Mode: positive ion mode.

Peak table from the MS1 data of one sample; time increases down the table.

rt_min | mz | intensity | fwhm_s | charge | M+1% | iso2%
15.02 | 660.640 | 2.5e1 | 7 | - | - | -
15.02 | 570.492 | 2.0e1 | 5 | - | - | -
15.02 | 110.517 | 2.0e1 | 6 | - | - | -
15.03 | 142.990 | 5.4e1 | 51 | - | - | -
15.03 | 554.557 | 3.8e1 | 9 | - | - | -
15.03 | 484.487 | 3.5e1 | 8 | - | - | -
15.03 | 569.578 | 2.3e1 | 7 | - | - | -
15.03 | 493.458 | 2.0e1 | 6 | - | - | -
15.03 | 167.991 | 1.6e1 | 8 | - | - | -
15.03 | 665.679 | 1.4e1 | 4 | - | - | -
15.03 | 272.904 | 1.4e1 | 4 | - | - | -
15.04 | 482.470 | 5.3e1 | 5 | - | - | -
15.04 | 100.960 | 2.6e1 | 7 | - | - | -
15.04 | 158.964 | 2.4e1 | 5 | - | - | -
15.04 | 567.580 | 2.4e1 | 8 | - | - | -
15.04 | 163.987 | 2.1e1 | 4 | - | - | -
15.04 | 603.401 | 1.8e1 | 9 | - | - | -
15.04 | 274.892 | 1.8e1 | 4 | - | - | -
15.04 | 466.447 | 2.6e1 | 5 | - | - | -
15.04 | 700.683 | 1.8e1 | 5 | - | - | -
15.04 | 633.610 | 1.8e1 | 3 | - | - | -
15.04 | 244.878 | 1.7e1 | 5 | - | - | -
15.04 | 528.561 | 1.6e1 | 4 | - | - | -
15.05 | 566.563 | 4.3e1 | 3 | - | - | -
15.05 | 563.530 | 2.3e1 | 3 | - | - | -
15.06 | 590.555 | 4.0e1 | 5 | - | - | -
15.06 | 602.554 | 3.6e1 | 4 | - | - | -
15.06 | 551.529 | 2.8e1 | 6 | - | - | -
15.06 | 672.624 | 2.6e1 | 8 | - | - | -
15.06 | 159.967 | 1.9e1 | 7 | - | - | -
15.06 | 153.965 | 1.6e1 | 4 | - | - | -
15.06 | 242.888 | 1.4e1 | 7 | - | - | -
15.06 | 514.537 | 1.4e1 | 4 | - | - | -
15.07 | 562.536 | 6.1e1 | 12 | - | - | -
15.07 | 117.961 | 3.1e1 | 8 | - | - | -
15.07 | 286.908 | 2.3e1 | 4 | - | - | -
15.07 | 282.909 | 1.8e1 | 14 | - | - | -
15.08 | 606.598 | 4.6e1 | 8 | - | - | -
15.08 | 544.481 | 3.3e1 | 6 | - | - | -
15.08 | 614.548 | 2.6e1 | 5 | - | - | -
15.08 | 547.503 | 2.1e1 | 4 | - | - | -
15.08 | 555.568 | 1.7e1 | 5 | - | - | -
15.08 | 450.397 | 1.3e1 | 3 | - | - | -
15.08 | 111.960 | 1.3e1 | 5 | - | - | -
15.09 | 622.626 | 3.8e1 | 4 | - | - | -
15.09 | 137.966 | 3.3e1 | 12 | - | - | -
15.09 | 549.521 | 3.0e1 | 9 | - | - | -
15.09 | 553.549 | 2.8e1 | 8 | - | - | -
15.09 | 607.588 | 2.6e1 | 4 | - | - | -
15.09 | 454.438 | 2.4e1 | 11 | - | - | -
15.09 | 527.534 | 2.4e1 | 9 | - | - | -
15.09 | 678.694 | 1.4e1 | 5 | - | - | -
15.09 | 354.921 | 1.3e1 | 4 | - | - | -
15.09 | 482.474 | 4.5e1 | 5 | - | - | -
15.09 | 313.909 | 3.4e1 | 4 | - | - | -
15.09 | 146.983 | 3.3e1 | 8 | - | - | -
15.09 | 630.591 | 3.1e1 | 8 | - | - | -
15.09 | 577.560 | 2.6e1 | 7 | - | - | -
15.09 | 649.646 | 1.9e1 | 7 | - | - | -
15.10 | 580.585 | 5.1e1 | 7 | - | - | -
15.10 | 507.277 | 3.6e1 | 7 | - | - | -
15.10 | 535.495 | 2.9e1 | 5 | - | - | -
15.10 | 605.579 | 2.3e1 | 8 | - | - | -
15.10 | 490.441 | 1.6e1 | 4 | - | - | -
15.10 | 172.982 | 1.0e1 | 6 | - | - | -
15.11 | 564.540 | 5.8e1 | 6 | - | - | -
15.11 | 618.605 | 5.0e1 | 10 | - | - | -
15.11 | 505.247 | 4.9e1 | 16 | - | - | -
15.11 | 507.266 | 4.6e1 | 4 | - | - | -
15.11 | 518.470 | 3.5e1 | 3 | - | - | -
15.11 | 525.517 | 3.3e1 | 9 | - | - | -
15.11 | 632.599 | 3.3e1 | 6 | - | - | -
15.11 | 609.628 | 2.0e1 | 4 | - | - | -
15.11 | 113.519 | 1.9e1 | 23 | - | - | -
15.11 | 291.893 | 1.5e1 | 6 | - | - | -
15.12 | 616.579 | 3.7e1 | 4 | 1 | 61 | -
15.12 | 284.912 | 2.9e1 | 9 | - | - | -
15.12 | 100.957 | 2.9e1 | 5 | - | - | -
15.12 | 579.571 | 2.8e1 | 4 | - | - | -
15.12 | 124.960 | 2.0e1 | 6 | - | - | -
15.12 | 559.386 | 2.0e1 | 7 | - | - | -
15.13 | 498.506 | 4.6e1 | 8 | - | - | -
15.13 | 248.864 | 1.4e1 | 4 | - | - | -
15.14 | 154.971 | 3.3e1 | 7 | - | - | -
15.15 | 594.588 | 5.3e1 | 5 | - | - | -
15.15 | 592.573 | 5.2e1 | 10 | - | - | -
15.15 | 551.537 | 4.0e1 | 4 | - | - | -
15.15 | 470.471 | 2.9e1 | 22 | - | - | -
15.15 | 658.629 | 2.7e1 | 7 | - | - | -
15.15 | 158.963 | 2.6e1 | 3 | - | - | -
15.15 | 103.957 | 2.4e1 | 20 | - | - | -
15.15 | 167.987 | 2.4e1 | 10 | - | - | -
15.15 | 504.453 | 3.1e1 | 8 | - | - | -
15.15 | 554.412 | 3.1e1 | 4 | - | - | -
15.15 | 507.470 | 2.4e1 | 7 | - | - | -
15.15 | 185.986 | 2.0e1 | 10 | - | - | -
15.15 | 573.507 | 1.7e1 | 13 | - | - | -
15.15 | 687.658 | 1.5e1 | 4 | - | - | -
15.16 | 165.991 | 6.2e1 | 21 | - | - | -
15.16 | 574.528 | 5.0e1 | 5 | - | - | -
15.16 | 620.604 | 4.9e1 | 19 | - | - | -
15.16 | 101.010 | 4.4e1 | 42 | - | - | -
15.16 | 480.453 | 4.3e1 | 10 | - | - | -
15.16 | 596.603 | 4.1e1 | 5 | - | - | -
15.16 | 468.461 | 3.7e1 | 7 | - | - | -
15.16 | 117.958 | 3.0e1 | 7 | - | - | -
15.16 | 521.473 | 2.9e1 | 5 | - | - | -
15.16 | 553.557 | 2.8e1 | 4 | - | - | -
15.16 | 440.416 | 1.4e1 | 3 | - | - | -
15.17 | 646.623 | 4.0e1 | 9 | - | - | -
15.17 | 635.622 | 2.8e1 | 7 | - | - | -
15.17 | 244.889 | 2.5e1 | 7 | - | - | -
15.18 | 494.467 | 5.8e1 | 8 | - | - | -
15.18 | 628.580 | 2.7e1 | 5 | - | - | -
15.18 | 589.545 | 2.6e1 | 6 | - | - | -
15.18 | 100.961 | 2.3e1 | 7 | - | - | -
15.18 | 286.904 | 2.2e1 | 5 | - | - | -
15.18 | 547.510 | 2.1e1 | 6 | - | - | -
15.18 | 302.899 | 1.9e1 | 10 | - | - | -
15.18 | 128.954 | 1.7e1 | 8 | - | - | -
15.18 | 472.487 | 1.6e1 | 4 | - | - | -
15.19 | 590.568 | 5.2e1 | 8 | - | - | -
15.19 | 660.634 | 3.0e1 | 8 | - | - | -
15.19 | 456.449 | 2.9e1 | 6 | - | - | -
15.19 | 245.879 | 2.6e1 | 4 | - | - | -
15.19 | 478.439 | 2.2e1 | 8 | - | - | -
15.19 | 101.965 | 2.1e1 | 5 | - | - | -
15.19 | 481.461 | 1.7e1 | 5 | - | - | -
15.19 | 299.895 | 1.1e1 | 4 | - | - | -
15.19 | 389.822 | 1.0e1 | 5 | - | - | -
15.20 | 617.591 | 1.9e1 | 4 | - | - | -
15.20 | 241.885 | 5.4e1 | 7 | - | - | -
15.20 | 546.500 | 5.1e1 | 7 | - | - | -
15.20 | 482.466 | 5.0e1 | 10 | - | - | -
15.20 | 515.347 | 4.1e1 | 3 | - | - | -
15.20 | 163.990 | 3.6e1 | 24 | - | - | -
15.20 | 586.542 | 3.4e1 | 4 | - | - | -
15.20 | 575.533 | 3.1e1 | 7 | - | - | -
15.20 | 156.992 | 2.5e1 | 13 | - | - | -
15.20 | 514.521 | 2.5e1 | 4 | - | - | -
15.20 | 224.989 | 2.3e1 | 6 | - | - | -
15.20 | 454.440 | 2.0e1 | 5 | - | - | -
15.20 | 687.665 | 1.4e1 | 5 | - | - | -
15.20 | 122.962 | 1.0e1 | 6 | - | - | -
15.21 | 532.485 | 5.8e1 | 9 | - | - | -
15.21 | 138.977 | 5.6e1 | 38 | - | - | -
15.21 | 567.570 | 3.4e1 | 3 | - | - | -
15.21 | 623.618 | 2.7e1 | 8 | - | - | -
15.21 | 500.519 | 2.3e1 | 6 | - | - | -
15.21 | 704.704 | 1.5e1 | 6 | - | - | -
15.21 | 136.021 | 1.2e1 | 9 | - | - | -
15.22 | 592.580 | 6.1e1 | 6 | - | - | -
15.22 | 498.505 | 5.5e1 | 9 | - | - | -
15.22 | 101.508 | 5.4e1 | 30 | - | - | -
15.22 | 634.637 | 4.5e1 | 5 | - | - | -
15.22 | 146.980 | 3.7e1 | 3 | - | - | -
15.22 | 600.547 | 3.1e1 | 12 | - | - | -
15.22 | 468.445 | 2.8e1 | 4 | - | - | -
15.22 | 591.563 | 2.8e1 | 7 | - | - | -
15.22 | 542.548 | 2.7e1 | 4 | - | - | -
15.22 | 110.521 | 1.8e1 | 11 | - | - | -
15.22 | 486.503 | 1.5e1 | 5 | - | - | -
15.22 | 505.451 | 1.4e1 | 4 | - | - | -
15.23 | 539.530 | 4.5e1 | 7 | - | - | -
15.23 | 537.516 | 4.4e1 | 10 | - | - | -
15.23 | 484.490 | 4.1e1 | 14 | - | - | -
15.23 | 515.356 | 3.4e1 | 3 | - | - | -
15.23 | 111.279 | 1.6e1 | 6 | - | - | -
15.23 | 716.666 | 1.2e1 | 4 | - | - | -
15.24 | 650.648 | 3.5e1 | 16 | - | - | -
15.24 | 518.465 | 3.4e1 | 5 | - | - | -
15.24 | 674.662 | 3.4e1 | 8 | - | - | -
15.24 | 284.909 | 3.3e1 | 3 | - | - | -
15.24 | 533.480 | 2.7e1 | 4 | - | - | -
15.24 | 706.719 | 1.0e1 | 5 | - | - | -
15.25 | 158.965 | 2.6e1 | 7 | - | - | -
15.25 | 555.574 | 2.4e1 | 7 | - | - | -
15.25 | 700.664 | 1.8e1 | 10 | - | - | -
15.25 | 195.991 | 1.1e1 | 8 | - | - | -
15.25 | 604.583 | 6.2e1 | 14 | - | - | -
15.25 | 602.561 | 4.4e1 | 10 | - | - | -
15.25 | 558.506 | 3.4e1 | 6 | - | - | -
15.25 | 605.567 | 2.7e1 | 5 | - | - | -
15.25 | 676.678 | 2.5e1 | 5 | - | - | -
15.25 | 507.472 | 2.3e1 | 4 | - | - | -
15.26 | 494.477 | 4.6e1 | 7 | - | - | -
15.26 | 565.552 | 3.9e1 | 9 | - | - | -
15.26 | 570.602 | 2.1e1 | 5 | - | - | -
15.26 | 701.685 | 1.0e1 | 5 | - | - | -
15.27 | 509.482 | 3.1e1 | 6 | - | - | -
15.27 | 690.682 | 3.0e1 | 9 | - | - | -
15.27 | 452.424 | 1.9e1 | 10 | - | - | -
15.27 | 678.680 | 1.9e1 | 6 | - | - | -
15.27 | 629.584 | 1.7e1 | 5 | - | - | -
15.27 | 105.956 | 1.5e1 | 7 | - | - | -
15.28 | 471.330 | 4.1e1 | 12 | - | - | -
15.28 | 638.650 | 3.7e1 | 7 | - | - | -
15.28 | 535.499 | 3.2e1 | 7 | - | - | -
15.28 | 313.906 | 2.9e1 | 7 | - | - | -
15.28 | 694.664 | 2.3e1 | 5 | - | - | -
15.28 | 109.520 | 1.7e1 | 5 | - | - | -
15.28 | 679.658 | 1.6e1 | 6 | - | - | -
15.28 | 464.422 | 1.3e1 | 4 | - | - | -
15.29 | 577.550 | 3.8e1 | 7 | - | - | -
15.29 | 563.531 | 3.5e1 | 5 | - | - | -
15.29 | 470.476 | 2.4e1 | 5 | - | - | -
15.29 | 469.441 | 1.8e1 | 4 | - | - | -
15.30 | 453.788 | 3.3e1 | 12 | - | - | -
15.30 | 623.629 | 2.9e1 | 8 | - | - | -
15.30 | 635.635 | 2.4e1 | 6 | - | - | -
15.30 | 454.435 | 2.1e1 | 7 | - | - | -
15.30 | 300.891 | 1.1e1 | 4 | - | - | -
15.31 | 574.533 | 5.6e1 | 5 | - | - | -
15.31 | 611.620 | 2.4e1 | 5 | - | - | -
15.31 | 530.475 | 2.3e1 | 4 | - | - | -
15.31 | 486.489 | 1.9e1 | 9 | - | - | -
15.31 | 699.637 | 1.0e1 | 3 | - | - | -
15.31 | 512.513 | 6.0e1 | 5 | - | - | -
15.31 | 632.603 | 4.9e1 | 5 | - | - | -
15.31 | 551.537 | 4.9e1 | 9 | - | - | -
15.31 | 630.606 | 4.8e1 | 6 | - | - | -
15.31 | 506.463 | 4.6e1 | 5 | - | - | -
15.31 | 507.278 | 3.5e1 | 4 | - | - | -
15.31 | 649.651 | 2.6e1 | 4 | - | - | -
15.31 | 619.600 | 2.4e1 | 5 | - | - | -
15.31 | 675.675 | 1.7e1 | 6 | - | - | -
15.32 | 512.521 | 5.9e1 | 10 | - | - | -
15.32 | 568.571 | 5.5e1 | 12 | - | - | -
15.32 | 546.506 | 5.4e1 | 5 | - | - | -
15.32 | 559.131 | 2.6e1 | 3 | - | - | -
15.32 | 647.633 | 1.6e1 | 4 | - | - | -
15.33 | 607.608 | 3.1e1 | 4 | - | - | -
15.33 | 284.906 | 2.5e1 | 6 | - | - | -
15.33 | 625.640 | 2.5e1 | 4 | - | - | -
15.33 | 570.486 | 2.2e1 | 3 | - | - | -
15.33 | 677.672 | 1.9e1 | 4 | - | - | -
15.33 | 613.553 | 1.5e1 | 3 | - | - | -
15.33 | 181.986 | 1.4e1 | 3 | - | - | -
15.33 | 389.807 | 1.1e1 | 6 | - | - | -
15.34 | 634.624 | 5.5e1 | 14 | - | - | -
15.34 | 243.888 | 5.3e1 | 6 | - | - | -
15.34 | 602.553 | 5.1e1 | 6 | - | - | -
15.34 | 648.635 | 4.5e1 | 19 | - | - | -
15.34 | 600.542 | 3.9e1 | 4 | 1 | 62 | -
15.34 | 664.667 | 3.6e1 | 4 | - | - | -
15.34 | 667.710 | 1.1e1 | 9 | - | - | -
15.35 | 555.563 | 3.3e1 | 9 | - | - | -
15.35 | 224.992 | 2.6e1 | 7 | - | - | -
15.35 | 454.445 | 2.1e1 | 4 | - | - | -
15.36 | 427.299 | 5.2e1 | 6 | - | - | -
15.36 | 480.460 | 4.5e1 | 3 | - | - | -
15.36 | 660.646 | 4.0e1 | 7 | - | - | -
15.36 | 589.554 | 3.5e1 | 3 | - | - | -
15.36 | 658.624 | 3.3e1 | 9 | - | - | -
15.36 | 338.336 | 1.1e1 | 4 | - | - | -
15.36 | 607.599 | 4.3e1 | 6 | - | - | -
15.36 | 644.613 | 3.9e1 | 6 | - | - | -
15.36 | 567.571 | 3.6e1 | 2 | - | - | -
15.36 | 527.533 | 2.9e1 | 5 | - | - | -
15.36 | 635.624 | 2.3e1 | 5 | - | - | -
15.36 | 514.521 | 2.2e1 | 5 | - | - | -
15.36 | 543.578 | 1.6e1 | 5 | - | - | -
15.36 | 629.575 | 1.5e1 | 4 | - | - | -
15.37 | 577.555 | 3.5e1 | 7 | - | - | -
15.37 | 583.600 | 2.6e1 | 9 | - | - | -
15.37 | 505.446 | 1.4e1 | 3 | - | - | -
15.37 | 472.492 | 1.4e1 | 4 | - | - | -
15.37 | 186.147 | 1.1e1 | 5 | - | - | -
15.37 | 613.539 | 1.1e1 | 4 | - | - | -
15.37 | 694.742 | 1.1e1 | 3 | - | - | -
15.38 | 614.565 | 4.2e1 | 5 | - | - | -
15.38 | 523.506 | 4.2e1 | 19 | - | - | -
15.38 | 541.551 | 3.7e1 | 11 | - | - | -
15.38 | 609.605 | 3.3e1 | 5 | - | - | -
15.38 | 559.499 | 2.3e1 | 5 | - | - | -
15.38 | 478.440 | 2.3e1 | 8 | - | - | -
15.38 | 702.681 | 2.3e1 | 7 | - | - | -
15.38 | 597.609 | 2.2e1 | 5 | - | - | -
15.38 | 272.896 | 1.4e1 | 6 | - | - | -
15.38 | 185.984 | 1.4e1 | 2 | - | - | -
15.39 | 532.488 | 4.5e1 | 7 | - | - | -
15.39 | 662.657 | 4.5e1 | 5 | 1 | 48 | -
15.39 | 422.354 | 2.3e1 | 4 | - | - | -
15.39 | 122.959 | 9.1e0 | 3 | - | - | -
15.40 | 621.605 | 3.5e1 | 4 | - | - | -
15.40 | 605.583 | 3.3e1 | 9 | - | - | -
15.40 | 704.691 | 2.4e1 | 4 | - | - | -
15.40 | 452.412 | 1.6e1 | 7 | - | - | -
15.41 | 507.266 | 4.9e1 | 18 | - | - | -
15.41 | 567.572 | 4.9e1 | 3 | - | - | -
15.41 | 553.558 | 4.3e1 | 9 | - | - | -
15.41 | 572.519 | 3.9e1 | 13 | - | - | -
15.41 | 642.607 | 3.3e1 | 9 | - | - | -
15.41 | 499.503 | 2.1e1 | 4 | - | - | -
15.42 | 554.558 | 6.1e1 | 9 | - | - | -
15.42 | 560.519 | 5.7e1 | 32 | - | - | -
15.42 | 165.991 | 5.1e1 | 5 | - | - | -
15.42 | 539.538 | 4.6e1 | 19 | - | - | -
15.42 | 658.633 | 3.3e1 | 8 | - | - | -
15.42 | 645.628 | 2.0e1 | 3 | - | - | -
15.42 | 136.024 | 1.3e1 | 5 | - | - | -
15.42 | 482.472 | 5.3e1 | 14 | - | - | -
15.42 | 674.658 | 3.6e1 | 4 | 1 | 55 | -
15.42 | 638.657 | 3.5e1 | 5 | - | - | -
15.42 | 513.528 | 2.6e1 | 5 | - | - | -
15.42 | 101.966 | 1.8e1 | 16 | - | - | -
15.42 | 703.685 | 1.3e1 | 5 | - | - | -
15.42 | 109.521 | 1.1e1 | 6 | - | - | -
15.43 | 579.569 | 5.7e1 | 7 | - | - | -
15.43 | 241.889 | 3.9e1 | 8 | - | - | -
15.43 | 470.470 | 3.3e1 | 11 | - | - | -
15.44 | 648.642 | 4.9e1 | 5 | - | - | -
15.44 | 504.465 | 3.1e1 | 6 | - | - | -
15.44 | 684.643 | 2.3e1 | 5 | - | - | -
15.44 | 245.875 | 2.2e1 | 11 | - | - | -
15.44 | 718.733 | 1.7e1 | 6 | - | - | -
15.44 | 338.343 | 1.4e1 | 5 | - | - | -
15.45 | 484.485 | 3.9e1 | 8 | - | - | -
15.45 | 595.605 | 3.4e1 | 7 | - | - | -
15.45 | 639.648 | 2.4e1 | 8 | - | - | -
15.45 | 284.913 | 2.2e1 | 4 | - | - | -
15.45 | 188.983 | 1.3e1 | 4 | - | - | -
15.46 | 577.545 | 3.8e1 | 2 | - | - | -
15.46 | 422.364 | 1.2e1 | 4 | - | - | -
15.47 | 549.526 | 4.3e1 | 4 | - | - | -
15.47 | 678.668 | 2.2e1 | 3 | - | - | -
15.47 | 663.649 | 2.2e1 | 3 | - | - | -
15.47 | 172.983 | 1.0e1 | 3 | - | - | -
15.47 | 591.563 | 4.4e1 | 10 | - | - | -
15.47 | 676.670 | 4.1e1 | 18 | - | - | -
15.47 | 600.554 | 3.9e1 | 5 | - | - | -
15.47 | 570.591 | 3.5e1 | 10 | - | - | -
15.47 | 183.967 | 3.2e1 | 5 | - | - | -
15.47 | 569.590 | 2.8e1 | 3 | - | - | -
15.47 | 185.988 | 1.5e1 | 9 | - | - | -
15.48 | 650.656 | 4.8e1 | 5 | - | - | -
15.48 | 611.628 | 2.9e1 | 9 | - | - | -
15.48 | 427.305 | 2.6e1 | 7 | - | - | -
15.48 | 154.985 | 2.0e1 | 4 | - | - | -
15.49 | 572.517 | 4.3e1 | 4 | - | - | -
15.49 | 581.587 | 4.1e1 | 8 | - | - | -
15.49 | 137.966 | 2.6e1 | 6 | - | - | -
15.49 | 519.477 | 1.8e1 | 4 | - | - | -
15.49 | 136.023 | 1.5e1 | 9 | - | - | -
15.50 | 138.981 | 4.1e1 | 4 | - | - | -
15.50 | 530.471 | 3.1e1 | 6 | - | - | -
15.50 | 686.657 | 2.6e1 | 9 | - | - | -
15.50 | 495.480 | 2.3e1 | 8 | - | - | -
15.50 | 699.672 | 1.5e1 | 4 | - | - | -
15.51 | 662.655 | 4.4e1 | 4 | - | - | -
15.51 | 621.620 | 3.9e1 | 6 | - | - | -
15.51 | 645.607 | 2.8e1 | 7 | - | - | -
15.52 | 520.484 | 6.1e1 | 18 | - | - | -
15.52 | 518.469 | 3.5e1 | 15 | - | - | -
15.52 | 504.455 | 2.9e1 | 10 | - | - | -
15.52 | 452.409 | 1.6e1 | 4 | - | - | -
15.52 | 186.148 | 1.6e1 | 11 | - | - | -
15.52 | 627.562 | 1.3e1 | 8 | - | - | -
15.52 | 128.952 | 1.2e1 | 6 | - | - | -
15.53 | 482.467 | 4.5e1 | 5 | 1 | 43 | -
15.53 | 612.564 | 3.9e1 | 6 | - | - | -
15.53 | 688.686 | 2.7e1 | 3 | - | - | -
15.53 | 665.673 | 2.6e1 | 4 | - | - | -
15.53 | 673.630 | 2.3e1 | 5 | - | - | -
15.53 | 245.881 | 2.2e1 | 12 | - | - | -
15.53 | 284.909 | 2.2e1 | 3 | - | - | -
15.53 | 499.509 | 2.1e1 | 3 | - | - | -
15.53 | 471.480 | 1.6e1 | 6 | - | - | -
15.53 | 596.610 | 6.1e1 | 13 | - | - | -
15.53 | 575.546 | 3.8e1 | 5 | - | - | -
15.53 | 513.523 | 2.4e1 | 4 | - | - | -
15.53 | 114.015 | 1.9e1 | 17 | - | - | -
15.54 | 600.561 | 4.0e1 | 4 | - | - | -
15.54 | 581.574 | 3.8e1 | 5 | - | - | -
15.54 | 672.637 | 3.7e1 | 8 | - | - | -
15.54 | 603.566 | 3.3e1 | 19 | - | - | -
15.54 | 457.320 | 2.8e1 | 5 | - | - | -
15.55 | 728.679 | 2.0e1 | 6 | - | - | -
15.56 | 525.521 | 5.8e1 | 9 | - | - | -
15.56 | 633.616 | 3.5e1 | 17 | - | - | -
15.56 | 647.640 | 2.6e1 | 9 | - | - | -
15.56 | 102.508 | 1.2e1 | 3 | - | - | -
15.56 | 109.023 | 9.7e0 | 3 | - | - | -
15.57 | 624.639 | 5.5e1 | 10 | - | - | -
15.57 | 494.470 | 4.6e1 | 12 | - | - | -
15.57 | 506.470 | 4.5e1 | 8 | - | - | -
15.57 | 586.538 | 4.4e1 | 19 | - | - | -
15.57 | 664.660 | 3.8e1 | 5 | - | - | -
15.57 | 637.641 | 3.5e1 | 4 | - | - | -
15.57 | 569.590 | 3.2e1 | 4 | - | - | -
15.57 | 478.447 | 2.5e1 | 5 | - | - | -
15.57 | 456.442 | 1.9e1 | 7 | - | - | -
15.57 | 485.495 | 1.7e1 | 4 | - | - | -
15.58 | 532.483 | 5.1e1 | 13 | - | - | -
15.58 | 654.614 | 3.4e1 | 3 | - | - | -
15.58 | 675.666 | 3.1e1 | 5 | - | - | -
15.58 | 611.624 | 2.9e1 | 5 | - | - | -
15.58 | 100.959 | 2.3e1 | 6 | - | - | -
15.58 | 501.525 | 1.1e1 | 6 | - | - | -
15.58 | 595.599 | 4.2e1 | 11 | - | - | -
